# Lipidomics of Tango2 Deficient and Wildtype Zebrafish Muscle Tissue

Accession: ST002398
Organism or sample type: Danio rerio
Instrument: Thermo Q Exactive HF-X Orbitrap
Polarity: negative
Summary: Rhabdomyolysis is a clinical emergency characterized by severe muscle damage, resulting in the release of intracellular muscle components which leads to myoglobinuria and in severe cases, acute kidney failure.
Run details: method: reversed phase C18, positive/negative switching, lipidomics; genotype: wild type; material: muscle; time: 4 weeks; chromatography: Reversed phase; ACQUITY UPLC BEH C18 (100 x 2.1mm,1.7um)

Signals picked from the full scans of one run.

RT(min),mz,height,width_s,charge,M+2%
11.90,666.6064,8.1e5,10,-,-
11.90,690.6065,8.0e5,5,-,-
11.92,829.6839,5.2e6,6,-,-
11.92,946.6690,3.7e6,10,1,-
11.92,826.6803,3.5e6,6,1,-
11.92,737.5970,2.4e6,7,1,-
11.92,700.5942,2.0e6,5,1,-
11.92,876.5787,1.2e6,66,-,-
11.92,895.6761,1.1e6,24,-,-
11.92,654.5695,1.0e6,5,-,-
11.92,1157.8096,7.0e5,11,-,-
11.92,1186.7411,6.8e5,29,-,-
11.92,1212.7559,5.8e5,7,-,-
11.94,889.7056,6.3e6,6,-,-
11.94,652.5908,3.6e6,6,1,-
11.94,1179.8148,2.7e6,6,1,31
11.94,265.1484,2.0e6,27,-,-
11.94,676.5661,2.0e6,6,-,-
11.94,650.6112,1.5e6,6,1,-
11.94,792.5946,1.4e6,10,1,-
11.94,794.6539,1.4e6,11,-,-
11.94,840.6595,1.3e6,9,-,-
11.94,844.6494,1.3e6,9,1,-
11.94,1502.2010,1.3e6,7,1,-
11.94,826.5639,1.2e6,9,-,-
11.94,610.5679,1.0e6,5,-,-
11.94,479.4843,8.4e5,9,-,-
11.94,763.7214,8.3e5,9,-,-
11.94,580.5690,8.1e5,5,-,-
11.94,681.6257,8.1e5,5,-,-
11.94,709.5643,7.6e5,25,-,-
11.94,293.1795,6.9e5,65,-,-
11.94,789.7366,6.5e5,14,-,-
11.94,832.5145,6.2e5,9,-,-
11.94,325.1847,6.0e5,19,-,-
11.94,859.5343,5.0e5,7,-,-
11.94,677.6466,4.5e5,6,-,-
11.96,872.6205,5.9e6,5,1,-
11.96,846.6704,1.9e6,6,1,-
11.96,464.3155,1.6e6,6,-,-
